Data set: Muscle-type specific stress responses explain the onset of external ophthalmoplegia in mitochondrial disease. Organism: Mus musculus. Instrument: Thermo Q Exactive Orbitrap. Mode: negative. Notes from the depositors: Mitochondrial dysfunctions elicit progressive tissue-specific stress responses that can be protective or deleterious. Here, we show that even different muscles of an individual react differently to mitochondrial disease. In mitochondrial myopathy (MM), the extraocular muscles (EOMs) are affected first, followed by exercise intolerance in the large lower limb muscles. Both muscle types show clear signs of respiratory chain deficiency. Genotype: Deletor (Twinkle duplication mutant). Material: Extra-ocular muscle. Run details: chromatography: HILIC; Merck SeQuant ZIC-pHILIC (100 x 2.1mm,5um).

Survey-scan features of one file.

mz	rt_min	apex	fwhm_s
517.216	10.88	1.5e6	10
131.059	10.88	1.2e6	14
119.035	10.88	6.4e5	20
693.232	10.88	4.8e5	5
387.165	10.88	2.9e5	8
523.270	10.90	2.0e6	7
648.287	10.90	1.3e6	9
179.056	10.90	1.1e6	20
773.303	10.90	5.1e5	6
113.025	10.90	4.7e5	20
572.265	10.90	2.7e5	7
262.129	10.90	2.6e5	7
310.126	10.92	3.5e6	14
654.342	10.92	1.4e6	8
538.270	10.92	1.2e6	7
779.358	10.92	1.2e6	9
387.150	10.92	6.7e5	12
785.414	10.92	3.8e5	6
407.201	10.94	4.2e6	8
276.131	10.94	3.5e6	10
669.341	10.94	9.5e5	9
130.057	10.94	8.8e5	6
324.094	10.94	8.5e5	13
88.038	10.94	8.1e5	10
88.044	10.94	7.1e5	12
88.019	10.94	5.6e5	14
130.023	10.94	5.3e5	14
173.009	10.94	4.1e5	10
125.036	10.94	3.4e5	7
60.988	10.96	1.4e6	16
71.014	10.96	8.1e5	23
146.059	10.96	7.2e5	14
125.018	10.96	5.1e5	16
108.013	10.96	4.8e5	10
146.065	10.98	5.2e6	12
325.125	10.98	1.1e6	10
242.055	10.98	5.1e5	6
165.041	10.98	3.7e5	16
59.985	10.98	3.5e5	89
127.051	10.99	2.9e6	10
270.076	10.99	7.3e5	10
291.131	10.99	5.6e5	8
277.135	10.99	3.8e5	9
131.046	11.01	2.8e6	10
78.959	11.01	1.0e6	10
408.185	11.01	7.6e5	10
145.108	11.01	4.7e5	10
110.986	11.03	2.6e6	10
277.115	11.03	4.7e5	8
112.052	11.05	1.6e6	126
271.060	11.05	5.1e5	8
257.054	11.05	3.6e5	8
269.249	11.05	2.2e5	20
128.035	11.07	3.9e6	9
115.004	11.09	2.5e5	12
174.033	11.11	7.4e5	12
146.094	11.11	3.0e5	5
60.942	11.13	6.4e5	66
156.030	11.13	4.8e5	12
175.038	11.15	4.5e5	15
299.056	11.15	4.2e5	6
115.040	11.15	3.0e5	9
61.005	11.17	5.3e6	3
130.051	11.17	2.9e6	13
272.054	11.17	4.2e5	12
58.029	11.17	3.5e5	9
244.059	11.19	1.3e6	10
114.020	11.19	5.9e5	13
182.059	11.19	3.7e5	12
98.967	11.19	2.6e5	10
62.013	11.19	2.4e5	23
80.975	11.23	2.3e6	3
160.062	11.25	1.0e6	9
131.035	11.27	2.2e6	12
161.046	11.28	1.1e6	13
191.020	11.30	3.1e6	45
129.019	11.30	1.3e6	31
296.031	11.30	3.3e5	7
165.041	11.30	2.9e5	12
558.066	11.32	4.5e6	12
209.030	11.32	1.3e6	33
102.056	11.32	1.1e6	17
307.081	11.32	6.1e5	8
78.959	11.34	2.3e6	6
273.002	11.34	4.9e5	17
386.063	11.34	4.8e5	6
214.012	11.34	3.0e5	6
296.021	11.34	2.1e5	8
273.038	11.36	8.8e5	12
304.044	11.38	6.2e5	9
222.924	11.38	5.1e5	12
224.024	11.38	3.5e5	8
60.021	11.38	3.1e5	49
78.959	11.40	3.2e6	8
244.939	11.40	2.1e6	9
104.036	11.40	1.5e6	13
278.529	11.40	8.8e5	12
121.041	11.40	6.4e5	64
192.023	11.40	3.4e5	16
300.049	11.40	3.2e5	22
136.932	11.40	2.8e5	9
72.009	11.40	2.4e5	9
343.020	11.42	4.3e6	9
487.100	11.42	1.3e6	9
334.971	11.42	9.7e5	9
82.979	11.42	4.5e5	9
62.013	11.42	3.8e5	9
158.952	11.42	3.8e5	14
425.002	11.42	3.3e5	7
495.042	11.44	5.3e5	6
274.104	11.44	4.1e5	8
401.026	11.44	4.0e5	10
85.030	11.44	3.8e5	26
118.051	11.44	1.9e5	9
310.994	11.46	3.7e5	9
363.034	11.46	3.5e5	16
59.997	11.46	3.2e5	76
170.946	11.46	2.3e5	10
291.012	11.48	5.4e5	20
405.011	11.48	5.4e5	10
213.079	11.48	2.8e5	10
91.649	11.48	1.9e5	15
323.029	11.50	3.2e6	12
606.075	11.50	2.4e6	12
302.534	11.50	8.7e5	9
74.025	11.52	2.7e6	13
165.041	11.52	2.2e5	9
210.029	11.54	1.2e6	12
128.932	11.54	3.8e5	19
381.044	11.54	2.3e5	9
87.045	11.54	2.0e5	13
250.973	11.56	1.7e6	12
341.005	11.56	1.2e6	13
258.038	11.56	5.3e5	12
116.072	11.56	4.2e5	31
324.032	11.56	3.7e5	13
174.088	11.58	2.6e6	12
131.083	11.58	1.4e6	10
332.955	11.58	3.8e5	8
129.019	11.59	2.4e6	15
99.009	11.59	6.6e5	9
73.030	11.61	3.1e6	9
361.018	11.61	6.6e5	12
237.125	11.61	3.1e5	8
96.970	11.63	4.8e6	13
338.989	11.63	2.5e6	11
341.109	11.63	7.7e5	20
317.028	11.63	4.7e5	7
379.028	11.65	5.6e5	13
429.022	11.67	8.5e5	10
166.029	11.69	9.2e5	13
239.115	11.69	6.6e5	9
207.015	11.73	3.3e5	28
133.014	11.75	1.3e6	9
399.010	11.75	8.2e5	10
517.037	11.75	7.5e5	10
695.090	11.77	4.4e6	8
577.059	11.77	9.2e5	10
239.034	11.77	4.8e5	14
310.994	11.79	3.6e5	12
459.031	11.79	3.6e5	8
229.012	11.81	5.3e6	19
145.014	11.83	1.2e6	12
267.073	11.83	9.6e5	15
421.039	11.83	4.0e5	13
116.072	11.85	4.2e5	13
103.004	11.89	4.3e6	11
322.045	11.89	5.5e5	13
207.015	11.91	3.3e5	8
154.062	11.93	1.1e6	35
78.959	11.93	8.1e5	22
488.059	11.93	3.6e5	9
140.012	11.94	5.6e6	12
59.014	11.94	2.1e6	269
333.059	11.96	2.0e6	13
61.006	11.98	5.1e6	8
135.018	12.02	4.2e5	6
154.062	12.04	9.7e5	11
519.052	12.06	5.1e5	20
124.007	12.06	2.5e5	12
261.027	12.08	5.0e5	19
60.968	12.08	2.7e5	30
60.987	12.10	1.2e6	18
133.009	12.10	1.1e6	7
60.998	12.12	3.3e6	6
393.044	12.12	3.4e5	11
100.986	12.14	2.6e5	7
124.007	12.16	1.4e6	6
445.053	12.16	8.2e5	9
275.022	12.16	3.3e5	7
74.994	12.16	3.3e5	40
133.009	12.18	1.3e6	12
133.010	12.18	1.1e6	6
230.991	12.18	6.0e5	14
72.993	12.18	4.3e5	16
71.014	12.20	2.0e6	13
133.020	12.20	8.6e5	11
289.033	12.20	6.3e5	11
306.076	12.20	2.4e5	9
503.162	12.22	1.4e6	21
